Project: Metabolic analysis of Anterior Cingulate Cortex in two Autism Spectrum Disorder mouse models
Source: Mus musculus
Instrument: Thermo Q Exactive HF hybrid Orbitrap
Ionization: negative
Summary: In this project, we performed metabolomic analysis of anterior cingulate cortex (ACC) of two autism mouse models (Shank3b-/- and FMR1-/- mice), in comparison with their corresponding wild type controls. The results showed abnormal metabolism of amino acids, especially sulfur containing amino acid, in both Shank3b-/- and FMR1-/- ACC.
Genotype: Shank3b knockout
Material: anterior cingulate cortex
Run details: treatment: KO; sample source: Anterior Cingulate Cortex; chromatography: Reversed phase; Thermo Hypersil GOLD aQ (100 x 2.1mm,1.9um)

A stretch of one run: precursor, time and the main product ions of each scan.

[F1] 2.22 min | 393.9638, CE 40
217.0034 / 100; 59.0140 / 76; 61.2026 / 42; 63.0875 / 40;
196.6909 / 40; 85.5959 / 36; 136.3353 / 36; 153.7168 / 33;
65.2562 / 32

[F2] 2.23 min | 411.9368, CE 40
59.0141 / 100; 235.9747 / 58; 234.9769 / 24; 302.3045 / 20;
229.8664 / 9; 73.0992 / 9

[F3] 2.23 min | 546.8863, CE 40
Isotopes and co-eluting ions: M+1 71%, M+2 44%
315.1328 / 100; 170.0085 / 99; 64.0664 / 95; 151.1476 / 94

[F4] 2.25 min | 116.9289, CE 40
116.9289 / 100; 99.9261 / 36; 100.9263 / 2; 99.9060 / 1

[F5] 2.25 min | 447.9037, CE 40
275.4650 / 100; 250.2183 / 97; 83.7671 / 95; 172.8224 / 94

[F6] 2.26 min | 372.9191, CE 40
59.0140 / 100; 236.9725 / 31; 115.9218 / 21; 190.8732 / 16;
207.0166 / 15

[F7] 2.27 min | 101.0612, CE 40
101.0611 / 100; 69.8951 / 4

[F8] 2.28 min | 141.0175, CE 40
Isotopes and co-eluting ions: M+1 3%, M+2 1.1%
59.0141 / 100; 74.3754 / 8; 60.7188 / 8; 78.7638 / 8

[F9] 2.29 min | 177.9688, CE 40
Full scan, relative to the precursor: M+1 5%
59.0141 / 100; 90.9240 / 4; 91.9318 / 3; 151.9537 / 2;
150.9350 / 1; 91.9212 / 1; 177.9681 / 1; 148.9297 / 1

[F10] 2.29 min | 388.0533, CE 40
246.0281 / 100; 363.8846 / 87; 185.3058 / 66; 67.1241 / 62;
269.3640 / 62; 245.4844 / 62; 187.6617 / 61; 105.5271 / 61

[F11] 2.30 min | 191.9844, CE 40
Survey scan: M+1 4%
59.0141 / 100; 107.9269 / 7; 174.9009 / 2; 90.9237 / 2;
186.8719 / 2

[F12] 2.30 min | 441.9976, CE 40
59.0141 / 100; 265.0371 / 78; 78.9596 / 63; 247.0275 / 53;
376.9491 / 39; 411.9297 / 38; 143.8933 / 38; 405.6880 / 37;
159.7975 / 32; 193.8787 / 30; 244.2229 / 30

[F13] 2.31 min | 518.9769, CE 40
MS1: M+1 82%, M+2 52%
86.6849 / 100; 51.8714 / 82; 98.6777 / 78

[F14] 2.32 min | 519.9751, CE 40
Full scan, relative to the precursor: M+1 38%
302.2779 / 100; 208.6132 / 62; 183.1979 / 48; 54.8170 / 47;
97.5995 / 42; 53.9897 / 41

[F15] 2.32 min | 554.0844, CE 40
59.0141 / 100; 92.8935 / 79; 235.9745 / 78; 423.4663 / 76;
394.0738 / 72

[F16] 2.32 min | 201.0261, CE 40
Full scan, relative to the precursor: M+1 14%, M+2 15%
59.0141 / 100; 201.0258 / 13; 99.9264 / 12; 158.8927 / 5;
159.0150 / 4; 159.8940 / 4; 157.0361 / 4; 134.8249 / 2

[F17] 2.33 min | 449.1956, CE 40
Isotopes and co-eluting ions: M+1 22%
336.1108 / 100; 130.0875 / 74; 189.0203 / 51; 449.1960 / 50;
91.9317 / 26; 318.1006 / 22; 207.0311 / 20; 302.2916 / 18;
205.0151 / 12; 63.0637 / 12; 108.8763 / 11; 224.0223 / 11;
175.0656 / 11; 56.9078 / 10; 117.9634 / 10

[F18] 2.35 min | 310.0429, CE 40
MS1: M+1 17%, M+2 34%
61.9884 / 100; 232.1192 / 95; 149.1235 / 85; 297.0232 / 69;
215.2643 / 67

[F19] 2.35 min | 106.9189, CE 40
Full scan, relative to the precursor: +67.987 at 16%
106.9187 / 100; 89.9259 / 44; 90.8716 / 14; 54.2738 / 12

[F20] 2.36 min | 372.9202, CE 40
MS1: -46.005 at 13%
59.0141 / 100; 236.9729 / 27; 154.0928 / 19; 149.1176 / 18;
226.1989 / 16; 343.8000 / 15; 54.9426 / 15

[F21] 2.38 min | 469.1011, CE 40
454.5001 / 100; 213.3430 / 95; 197.9504 / 87; 155.3359 / 86;
60.4656 / 85; 69.3553 / 85; 103.8404 / 80; 146.3758 / 78;
85.4822 / 70

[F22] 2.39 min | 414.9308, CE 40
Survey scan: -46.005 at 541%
236.9722 / 100; 59.0140 / 99; 298.0960 / 71; 113.0703 / 68;
97.1290 / 62; 141.9461 / 58

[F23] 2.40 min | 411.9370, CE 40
59.0140 / 100; 235.9743 / 60; 302.2948 / 20; 234.9775 / 14;
73.0696 / 11; 149.1211 / 11; 251.7898 / 11; 99.9264 / 10;
94.9853 / 9

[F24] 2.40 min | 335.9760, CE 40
59.0140 / 100; 201.0274 / 97; 91.2808 / 37; 155.5907 / 32;
99.5690 / 30; 134.1366 / 29

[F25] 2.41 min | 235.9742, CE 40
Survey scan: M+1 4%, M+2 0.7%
59.0140 / 100; 191.9846 / 8; 235.9742 / 5; 208.9512 / 3;
60.0174 / 2

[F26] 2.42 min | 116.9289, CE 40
116.9289 / 100; 99.9262 / 33; 100.9263 / 2

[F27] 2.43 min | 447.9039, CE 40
237.5471 / 100; 430.0927 / 95; 80.9653 / 93; 130.2761 / 85;
75.8563 / 81

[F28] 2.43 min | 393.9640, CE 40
217.0030 / 100; 59.0140 / 64; 302.2978 / 27; 283.8234 / 25

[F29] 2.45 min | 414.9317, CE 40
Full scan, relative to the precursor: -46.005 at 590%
59.0140 / 100; 79.3696 / 55; 236.9710 / 47; 67.2057 / 44

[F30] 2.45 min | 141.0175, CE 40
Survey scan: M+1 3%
59.0140 / 100; 57.9099 / 9; 50.9238 / 9; 95.0579 / 8

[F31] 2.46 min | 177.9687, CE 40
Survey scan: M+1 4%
59.0141 / 100; 90.9240 / 6; 91.9318 / 3; 151.9532 / 3;
177.9685 / 2; 150.9353 / 1; 132.0020 / 1

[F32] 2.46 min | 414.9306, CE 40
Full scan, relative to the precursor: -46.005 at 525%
59.0139 / 100; 321.6670 / 52; 310.1982 / 43; 338.8542 / 42;
138.8367 / 38

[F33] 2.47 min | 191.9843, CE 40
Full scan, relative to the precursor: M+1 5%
59.0140 / 100; 107.9268 / 5; 149.1247 / 2; 90.9235 / 2;
149.9368 / 2; 94.9481 / 1; 186.2400 / 1

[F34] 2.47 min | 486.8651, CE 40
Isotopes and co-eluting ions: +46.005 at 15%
327.9150 / 100; 328.9117 / 100; 97.8619 / 81; 71.9064 / 78;
82.8843 / 78; 219.0461 / 77; 102.0485 / 75

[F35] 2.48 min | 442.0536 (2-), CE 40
78.9594 / 100; 856.8763 / 63; 722.6074 / 57; 260.0877 / 55;
101.1323 / 55; 763.7043 / 52; 196.7215 / 50; 349.3496 / 48;
192.9174 / 46; 488.4902 / 46

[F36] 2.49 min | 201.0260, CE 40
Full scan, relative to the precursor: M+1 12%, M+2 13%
59.0141 / 100; 201.0259 / 14; 99.9261 / 13; 159.0156 / 4;
159.8954 / 4; 158.8943 / 4; 157.0363 / 3; 125.0972 / 1

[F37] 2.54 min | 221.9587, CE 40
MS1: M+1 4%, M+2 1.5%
59.0141 / 100; 177.9687 / 55; 115.1003 / 7; 111.8780 / 6

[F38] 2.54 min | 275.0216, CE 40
273.0076 / 100; 275.0233 / 28; 90.9238 / 24; 152.0366 / 22;
134.9373 / 21; 106.0519 / 20

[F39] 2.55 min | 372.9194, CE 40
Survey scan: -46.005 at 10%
59.0140 / 100; 115.9211 / 23; 236.9731 / 21; 222.1978 / 16;
202.9676 / 14; 193.9638 / 13; 168.0009 / 12; 174.9343 / 12

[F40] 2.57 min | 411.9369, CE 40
59.0141 / 100; 235.9738 / 56; 234.9731 / 12; 129.8729 / 8;
53.0593 / 7

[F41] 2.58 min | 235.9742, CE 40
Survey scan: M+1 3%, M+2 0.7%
59.0140 / 100; 191.9847 / 8; 235.9742 / 5; 208.9510 / 3;
60.0174 / 2

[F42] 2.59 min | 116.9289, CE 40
116.9289 / 100; 99.9262 / 34; 100.9263 / 2

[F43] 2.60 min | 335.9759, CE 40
59.0140 / 100; 201.0259 / 89; 264.8490 / 36; 275.8133 / 34;
65.0566 / 34; 52.9148 / 33; 104.9872 / 31

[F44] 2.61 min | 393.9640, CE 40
217.0028 / 100; 59.0139 / 65; 129.9460 / 46; 251.8325 / 39

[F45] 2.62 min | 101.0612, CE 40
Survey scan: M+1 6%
101.0612 / 100; 86.0947 / 3

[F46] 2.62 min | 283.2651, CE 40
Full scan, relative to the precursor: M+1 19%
283.2650 / 100; 283.1916 / 1; 283.1530 / 1

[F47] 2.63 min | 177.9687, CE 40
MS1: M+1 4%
59.0141 / 100; 90.9238 / 4; 91.9318 / 3; 151.9530 / 2;
91.9216 / 2; 108.9243 / 2; 177.9684 / 2; 150.9352 / 1;
175.9516 / 1; 92.9293 / 1

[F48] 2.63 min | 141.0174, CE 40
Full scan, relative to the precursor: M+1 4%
59.0141 / 100; 121.6208 / 10; 69.3411 / 9

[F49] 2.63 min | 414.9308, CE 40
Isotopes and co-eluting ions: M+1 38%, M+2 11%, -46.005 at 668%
59.0138 / 100; 90.4734 / 41; 83.1578 / 41

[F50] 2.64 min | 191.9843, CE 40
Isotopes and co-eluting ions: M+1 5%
59.0141 / 100; 107.9270 / 7; 149.9369 / 2; 191.9854 / 2;
150.9348 / 2; 58.9238 / 1

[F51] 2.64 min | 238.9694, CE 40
59.0141 / 100; 116.9290 / 52; 194.9067 / 41; 142.9254 / 16;
176.8958 / 8; 220.9027 / 6; 211.9463 / 6; 195.9067 / 4;
152.9325 / 4; 110.0732 / 4; 117.9292 / 4; 61.0182 / 3;
194.9800 / 3; 60.0175 / 2; 238.9731 / 2; 160.8935 / 2;
116.9872 / 2; 177.8959 / 2

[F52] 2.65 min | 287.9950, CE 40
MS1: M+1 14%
59.0141 / 100; 227.9733 / 8; 92.8850 / 7; 212.9238 / 6;
65.9040 / 6

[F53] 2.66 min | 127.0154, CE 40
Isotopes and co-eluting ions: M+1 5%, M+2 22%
90.2115 / 100; 112.3844 / 85; 54.4545 / 83; 62.2049 / 74;
111.1569 / 71; 114.0564 / 68; 116.1589 / 68; 61.7744 / 62

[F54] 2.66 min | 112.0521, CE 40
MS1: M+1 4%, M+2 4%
112.0520 / 100; 95.8218 / 2

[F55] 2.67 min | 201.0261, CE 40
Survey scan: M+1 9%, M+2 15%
59.0141 / 100; 99.9263 / 13; 201.0260 / 13; 158.8937 / 6;
157.0362 / 4; 159.8943 / 4; 159.0155 / 3; 116.9293 / 2;
101.1340 / 2

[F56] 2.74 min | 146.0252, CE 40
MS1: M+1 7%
146.0250 / 100; 64.8422 / 7

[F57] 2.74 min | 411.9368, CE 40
59.0140 / 100; 235.9738 / 70; 234.9759 / 23; 369.8849 / 11

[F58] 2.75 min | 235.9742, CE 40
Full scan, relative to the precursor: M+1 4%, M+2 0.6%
59.0140 / 100; 191.9846 / 8; 235.9743 / 5; 208.9513 / 3;
60.0174 / 2

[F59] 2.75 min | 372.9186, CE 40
59.0140 / 100; 236.9742 / 22; 115.9206 / 16; 340.9384 / 15;
269.7183 / 14; 338.1790 / 13; 175.1907 / 13

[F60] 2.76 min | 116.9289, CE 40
116.9289 / 100; 99.9262 / 33; 100.9262 / 2

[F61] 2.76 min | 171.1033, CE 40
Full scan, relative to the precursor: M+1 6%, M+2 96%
171.1033 / 100; 127.1131 / 9

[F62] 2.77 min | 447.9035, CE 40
302.2731 / 100; 363.8806 / 98; 310.1755 / 87; 345.8692 / 81;
405.8909 / 76

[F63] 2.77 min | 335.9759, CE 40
59.0140 / 100; 201.0261 / 54; 149.1190 / 29; 86.9586 / 28;
186.0818 / 26

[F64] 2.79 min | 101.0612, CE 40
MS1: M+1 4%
101.0612 / 100; 99.9261 / 49; 100.9261 / 28; 100.9339 / 12

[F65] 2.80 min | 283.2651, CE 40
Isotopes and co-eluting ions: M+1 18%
283.2652 / 100; 129.9055 / 1

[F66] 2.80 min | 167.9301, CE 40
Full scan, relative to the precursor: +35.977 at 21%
78.9593 / 100; 167.9292 / 97; 57.9313 / 71; 85.0870 / 62

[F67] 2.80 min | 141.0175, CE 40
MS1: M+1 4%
59.0140 / 100; 90.4707 / 10; 77.3244 / 10; 121.0287 / 10

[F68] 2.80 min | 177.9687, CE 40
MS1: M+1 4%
59.0141 / 100; 90.9237 / 5; 151.9537 / 3; 91.9317 / 3;
177.9682 / 2; 91.9212 / 1; 164.0729 / 1; 107.9262 / 1

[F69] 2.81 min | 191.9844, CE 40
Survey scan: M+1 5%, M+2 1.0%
59.0141 / 100; 107.9267 / 7; 90.9235 / 2; 71.0466 / 1;
172.0106 / 1

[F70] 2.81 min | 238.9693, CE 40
59.0141 / 100; 116.9289 / 64; 194.9069 / 47; 142.9253 / 17;
176.8955 / 10; 220.9028 / 7; 152.9328 / 6; 211.9475 / 6;
238.9702 / 5; 110.0730 / 5; 195.9076 / 4; 117.9289 / 4;
61.0184 / 4; 154.0625 / 3; 93.9187 / 2; 99.9261 / 2

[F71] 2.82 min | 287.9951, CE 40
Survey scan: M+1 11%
59.0141 / 100; 227.9733 / 7; 81.3470 / 7; 89.3250 / 6;
55.2644 / 6; 72.0853 / 6

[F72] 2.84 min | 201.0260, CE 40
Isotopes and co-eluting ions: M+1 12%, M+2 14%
59.0141 / 100; 99.9262 / 17; 201.0262 / 15; 157.0364 / 5;
158.8936 / 4; 159.8942 / 4; 159.0148 / 2; 100.9264 / 2

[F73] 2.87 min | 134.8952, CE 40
134.8951 / 100; 92.0256 / 7; 99.9260 / 6; 60.0143 / 2

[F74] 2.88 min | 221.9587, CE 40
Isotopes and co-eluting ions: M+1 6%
59.0141 / 100; 177.9688 / 56; 108.6154 / 8; 150.6819 / 8;
126.6068 / 7; 164.2423 / 7; 217.8838 / 7; 199.7595 / 7;
124.6982 / 6; 70.5764 / 6
